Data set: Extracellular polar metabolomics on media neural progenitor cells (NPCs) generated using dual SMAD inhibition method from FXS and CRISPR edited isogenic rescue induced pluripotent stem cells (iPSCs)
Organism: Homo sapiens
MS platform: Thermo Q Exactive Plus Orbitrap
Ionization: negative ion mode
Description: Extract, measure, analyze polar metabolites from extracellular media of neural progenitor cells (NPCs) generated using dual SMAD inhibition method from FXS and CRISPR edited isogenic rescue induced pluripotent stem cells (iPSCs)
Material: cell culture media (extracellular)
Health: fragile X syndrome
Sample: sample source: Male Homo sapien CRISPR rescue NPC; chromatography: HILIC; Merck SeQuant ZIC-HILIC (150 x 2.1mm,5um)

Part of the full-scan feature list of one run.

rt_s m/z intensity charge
202 134.054 6.3e4 -
204 174.961 7.9e4 -
204 132.867 6.8e4 -
204 149.994 6.6e4 -
205 103.002 7.7e4 -
207 84.044 6.8e4 -
208 183.067 2.9e5 -
208 162.078 2.4e5 -
208 191.093 2.1e5 -
208 218.068 1.1e5 -
208 106.048 1.0e5 -
208 123.030 9.7e4 -
208 115.029 9.4e4 -
208 95.060 9.3e4 -
208 174.041 8.4e4 -
208 154.061 7.9e4 -
208 187.081 7.7e4 -
208 219.088 6.5e4 -
208 122.054 6.1e4 -
210 108.019 6.7e5 -
210 99.019 6.2e5 -
210 114.018 4.5e5 -
210 138.066 4.1e5 -
210 111.055 3.4e5 -
210 96.055 3.3e5 -
210 76.003 3.2e5 -
210 96.008 2.5e5 -
210 135.019 1.6e5 -
210 110.043 1.6e5 -
210 104.024 1.5e5 -
210 177.041 1.5e5 -
210 115.050 1.4e5 -
210 153.030 1.4e5 -
210 117.055 1.4e5 -
210 94.040 1.3e5 -
210 97.003 1.3e5 -
210 172.070 1.3e5 -
210 122.071 1.3e5 -
210 296.027 1.1e5 -
210 137.046 1.1e5 -
210 95.013 1.1e5 -
210 84.019 1.1e5 -
210 165.041 1.0e5 -
210 100.003 9.7e4 -
210 73.016 8.6e4 -
210 149.082 8.0e4 -
210 153.066 7.2e4 -
210 189.089 7.0e4 -
210 168.041 6.4e4 -
210 168.077 5.9e4 -
211 157.991 1.6e5 -
211 142.040 1.6e5 -
211 213.012 1.3e5 -
211 76.987 8.4e4 -
211 126.030 8.2e4 -
211 114.001 7.5e4 -
211 106.036 7.4e4 -
211 123.066 7.4e4 -
212 265.050 1.3e5 -
212 234.933 6.0e4 -
214 98.035 1.6e5 -
214 208.065 1.2e5 -
214 127.003 7.1e4 -
214 127.039 6.9e4 -
214 111.044 6.0e4 -
214 429.048 1.4e5 1
215 93.045 2.5e5 -
215 84.027 1.1e5 -
215 117.045 1.1e5 -
215 100.998 1.1e5 -
215 105.919 1.0e5 -
215 189.041 9.3e4 -
215 207.088 8.7e4 -
215 151.006 5.9e4 -
215 139.039 5.9e4 -
215 112.003 5.7e4 -
217 154.086 7.6e4 -
220 120.995 5.3e5 -
220 123.019 3.0e5 -
220 115.014 2.0e5 -
220 155.035 1.8e5 -
220 188.093 1.6e5 -
220 158.035 1.5e5 -
220 203.057 1.2e5 -
220 115.029 1.1e5 -
220 158.054 1.0e5 -
220 108.032 1.0e5 -
220 212.057 9.0e4 -
220 175.025 8.8e4 -
220 139.014 8.3e4 -
220 164.034 8.0e4 -
220 146.046 7.9e4 -
220 219.088 7.9e4 -
220 187.098 7.7e4 -
220 174.041 7.6e4 -
220 135.986 7.1e4 -
220 206.046 6.8e4 -
220 197.057 6.7e4 -
220 201.041 6.5e4 -
220 217.084 6.5e4 -
220 186.041 5.6e4 -
220 199.098 5.5e4 -
221 305.082 9.0e4 -
222 122.060 1.8e5 -
222 228.033 1.6e5 -
222 157.086 7.6e4 -
222 94.982 6.3e4 -
224 166.050 5.8e5 1
224 138.055 3.3e5 -
224 350.018 1.7e5 1
224 345.126 3.7e5 1
225 152.001 5.0e5 -
225 191.082 9.2e4 -
225 344.130 9.1e4 -
225 306.011 8.3e4 -
227 201.089 1.3e5 -
227 115.029 1.3e5 -
227 255.089 1.2e5 -
227 189.041 1.1e5 -
227 170.046 1.1e5 -
227 227.068 8.4e4 -
228 103.002 7.8e4 -
228 149.994 6.9e4 -
230 238.021 9.6e4 -
230 293.055 9.6e4 -
230 175.025 6.7e4 -
231 72.008 6.0e4 -
232 152.045 2.6e5 -
232 89.013 2.4e5 -
232 147.030 2.4e5 -
232 211.073 2.2e5 -
232 205.073 1.6e5 -
232 182.046 1.6e5 -
232 180.077 1.4e5 -
232 94.040 1.1e5 -
232 172.051 1.1e5 -
232 123.066 1.1e5 -
232 146.046 1.1e5 -
232 106.048 9.9e4 -
232 160.070 9.6e4 -
232 121.059 9.4e4 -
232 122.054 8.9e4 -
232 195.067 8.7e4 -
232 125.071 8.4e4 -
232 126.030 8.2e4 -
232 141.029 8.2e4 -
232 181.051 7.9e4 -
232 164.065 7.8e4 -
232 234.099 7.6e4 -
232 241.121 7.3e4 -
232 229.072 6.8e4 -
232 215.057 6.7e4 -
232 256.095 6.0e4 -
232 176.065 5.5e4 -
234 93.033 6.5e5 -
234 257.078 1.7e5 -
234 169.051 1.6e5 -
234 213.012 7.1e4 -
234 220.084 7.0e4 -
235 212.057 9.8e4 -
235 190.061 8.6e4 -
235 186.041 7.9e4 -
237 136.990 6.1e5 -
237 136.039 1.0e5 -
238 149.054 9.2e4 -
238 197.057 6.5e4 -
238 126.027 6.5e4 -
238 276.019 5.4e4 -
240 76.003 3.4e5 -
240 194.939 1.9e5 -
240 100.998 1.3e5 -
240 115.014 1.1e5 -
240 76.987 1.0e5 -
240 104.024 1.0e5 -
240 178.073 1.0e5 -
240 100.003 9.6e4 -
240 126.055 9.0e4 -
240 84.019 8.8e4 -
240 94.040 8.6e4 -
240 189.089 7.8e4 -
240 164.057 7.6e4 -
240 123.030 7.3e4 -
241 165.066 8.8e4 -
241 250.003 8.7e4 -
241 179.034 8.7e4 -
241 128.941 8.6e4 -
241 126.030 5.8e4 -
243 297.153 3.9e5 -
243 215.057 6.9e4 -
243 141.029 6.4e4 -
243 73.016 6.3e4 -
244 312.172 1.9e5 -
244 215.093 1.1e5 -
244 158.054 1.1e5 -
244 134.972 8.7e4 -
244 119.043 8.4e4 -
244 135.038 6.6e4 -
244 144.019 6.4e4 -
244 180.041 6.2e4 -
244 111.044 6.1e4 -
